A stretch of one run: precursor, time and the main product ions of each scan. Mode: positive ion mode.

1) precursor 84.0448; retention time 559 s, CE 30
#peak_mz;height
55.0552;21.7
56.0503;20.4
67.0547;1.1
71.9525;0.9
84.0447;100.0

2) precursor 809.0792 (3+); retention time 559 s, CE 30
#peak_mz;height
186.0878;18.4
199.1811;43.7
212.1034;42.7
216.0966;36.5
219.0795;16.0
227.1761;19.7
231.1107;27.0
269.1248;17.2
276.1345;100.0
277.1150;77.0
278.1210;16.9
294.1416;20.2
295.1403;20.0
313.1489;23.0
370.1767;15.0
445.2843;33.9
459.2845;25.5
474.3206;27.4
484.2104;22.1
501.8276;19.8
541.2402;17.6
559.3451;14.8
593.3865;18.1
691.3874;22.0
781.4380;16.2
804.4716;29.4
917.5600;50.0
918.5579;21.7
1030.6428;25.9
1248.6978;14.9
1319.7621;18.8
1433.7889;21.1
1504.8127;21.5
1505.8149;14.7
1561.8706;24.4
1562.8674;19.1

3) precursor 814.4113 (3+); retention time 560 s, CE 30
#peak_mz;height
198.0869;13.3
199.1813;30.1
212.1033;33.4
216.0969;34.3
227.1767;13.1
231.1087;22.8
235.0736;12.8
269.1248;16.6
276.1343;100.0
277.1148;65.8
278.1211;14.5
294.1433;20.1
295.1412;14.8
313.1516;16.6
317.1151;11.8
427.1943;13.4
445.2838;25.8
445.7847;13.3
459.2867;18.6
467.1920;13.7
474.3217;18.9
484.2126;19.7
501.8253;22.2
593.3828;16.4
691.3885;26.6
725.3909;12.5
789.4313;25.0
789.9393;18.7
804.4766;33.8
805.4733;17.1
899.5370;12.0
917.5614;44.3
918.5643;13.8
1030.6409;27.1
1031.6497;17.0
1577.8540;13.7

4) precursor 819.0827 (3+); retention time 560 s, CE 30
#peak_mz;height
171.0772;12.8
181.0612;15.2
199.1809;21.2
212.1031;22.7
216.0963;28.7
227.1734;13.6
231.1146;16.5
241.0938;14.5
273.1217;15.9
276.1334;100.0
277.1193;65.9
294.1434;27.3
338.1488;18.0
352.1264;13.2
427.1944;14.5
467.2016;13.4
474.3217;38.2
484.2227;15.1
541.2402;14.5
593.3828;14.2
654.6775;11.9
684.8853;12.3
691.3912;14.0
720.4320;17.4
728.9245;13.2
757.4276;50.7
757.9283;37.3
804.4770;13.7
862.9737;21.3
863.4788;16.8
917.5618;14.5
918.5643;11.9
1030.6448;40.6
1031.6183;14.8
1456.7798;12.4
1514.8337;13.1

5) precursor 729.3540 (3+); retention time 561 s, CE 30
#peak_mz;height
166.0858;100.0
183.0768;22.8
201.0874;40.6
237.1243;32.7
242.1517;26.9
270.1116;37.4
272.0886;79.8
290.0995;68.5
316.1533;25.6
385.1389;51.4
403.1451;26.2
673.3709;24.0
695.8787;29.1
738.4427;24.9
752.4174;19.0
846.4559;24.5
870.4517;23.9
901.4850;23.0
901.9987;32.8
988.0173;35.5
1346.7322;41.0

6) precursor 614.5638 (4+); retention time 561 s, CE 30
#peak_mz;height
199.1782;52.1
226.7616;37.5
238.9004;35.2
276.1346;50.2
277.1164;67.7
309.6752;40.4
505.2903;50.4
550.9223;45.1
551.9294;37.1
748.9256;45.3
757.4339;100.0
848.2104;37.4
1933.4840;51.8
1977.4402;43.9

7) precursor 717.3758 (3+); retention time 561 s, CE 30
#peak_mz;height
171.1133;22.5
181.0959;38.7
199.1063;19.7
221.1298;21.3
226.1539;70.4
234.6980;18.6
240.1344;42.5
249.1214;28.0
276.1695;49.8
277.1208;24.5
294.2775;20.5
302.5042;18.3
315.1653;100.0
316.1693;29.8
443.2603;51.1
474.2728;28.9
520.2437;21.7
596.8112;19.7
865.4073;55.5
866.4224;25.4
1378.2106;33.3
2084.7891;27.6

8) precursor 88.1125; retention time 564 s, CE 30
#peak_mz;height
70.0657;100.0
72.9988;10.3

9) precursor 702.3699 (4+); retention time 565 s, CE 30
#peak_mz;height
209.4879;43.3
217.0819;53.2
231.1712;83.7
239.1142;84.8
240.1344;41.9
266.1597;69.0
336.1291;89.1
354.1404;51.6
393.3320;47.4
434.9354;45.1
482.2379;50.9
541.2761;43.0
542.7841;52.2
550.6648;45.9
662.5970;68.2
663.0987;100.0
705.8031;63.6
722.7115;60.0
775.0958;60.1
821.7383;87.7
822.0958;84.0
822.7670;75.0
850.4406;63.1
860.1195;67.3
883.4810;60.4
933.4772;75.8
1055.5656;55.2
1550.5712;59.9

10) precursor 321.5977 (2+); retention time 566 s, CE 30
#peak_mz;height
76.0225;10.1
91.0551;14.1
114.0379;25.9
160.0430;100.0
161.0472;5.7
162.0219;10.8
176.0711;5.5
179.0490;18.2
217.0638;14.4
218.0587;26.0
220.0416;5.3
233.0589;22.0
290.0965;5.8
308.0894;7.3
336.1006;12.6

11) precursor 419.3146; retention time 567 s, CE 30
#peak_mz;height
57.0710;45.5
71.0864;100.0
85.1018;51.1
149.0232;80.4

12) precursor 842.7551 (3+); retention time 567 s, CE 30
#peak_mz;height
287.1510;16.3
304.1777;13.3
550.3095;12.5
627.7932;45.4
628.2921;23.3
628.7960;9.6
636.3083;49.1
636.8105;37.8
637.3160;12.2
641.8108;15.6
665.3367;41.6
666.3520;19.2
682.3594;9.0
684.3416;11.0
692.8591;18.5
693.3615;19.6
756.4249;26.0
793.4464;11.0
885.4519;14.1
886.4523;10.7
908.4823;14.9
956.5085;27.1
957.5195;11.2
1020.5209;8.9
1021.0157;9.6
1027.5380;30.9
1028.5454;14.4
1052.5793;9.3
1114.5557;100.0
1115.5854;58.8
1116.5701;23.4
1117.5634;9.9
1119.5148;8.9
1136.5464;11.0
1227.6621;33.2
1228.6453;18.5

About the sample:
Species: Homo sapiens
Instrument: Agilent 6545 QTOF
Extract: 80% methanol
Genotype: control (empty vector)
Material: breast cancer cells
Strain: MDA-MB-231
This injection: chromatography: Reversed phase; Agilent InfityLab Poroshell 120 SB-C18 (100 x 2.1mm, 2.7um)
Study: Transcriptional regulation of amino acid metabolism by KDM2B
